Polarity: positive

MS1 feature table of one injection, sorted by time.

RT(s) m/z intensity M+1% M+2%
855 685.129 1.7e1 - -
855 448.263 6.1e1 - -
855 707.439 5.1e1 - -
855 526.434 3.7e1 - -
856 728.499 1.1e2 - -
856 110.019 2.9e1 - -
856 687.141 1.9e1 - -
857 113.020 3.2e1 - -
857 599.418 9.7e1 - -
857 550.422 5.3e1 - -
857 101.073 3.3e1 - -
857 145.956 2.2e1 - -
858 263.244 3.7e1 - -
858 291.614 2.4e1 - -
858 479.432 1.2e1 - -
858 633.426 9.9e1 - -
858 165.991 2.1e1 - -
859 182.969 9.6e1 - -
859 537.200 5.8e1 - -
859 682.133 1.3e1 - -
859 616.414 6.7e1 - -
859 417.251 3.9e1 - -
859 245.894 2.2e1 - -
859 117.966 1.6e1 - -
859 680.113 1.3e1 - -
859 292.114 1.1e1 - -
860 141.986 6.4e1 - -
860 143.968 6.3e1 - -
860 271.104 3.7e1 - -
860 578.583 3.5e1 - -
860 468.475 2.9e1 - -
860 606.592 2.6e1 - -
860 125.975 1.3e1 - -
860 528.570 8.1e0 - -
861 1023.484 2.0e1 - -
861 948.576 7.1e0 - -
861 987.529 5.5e1 - -
861 536.522 2.4e1 - -
861 637.648 1.3e1 - -
862 578.561 3.2e1 - -
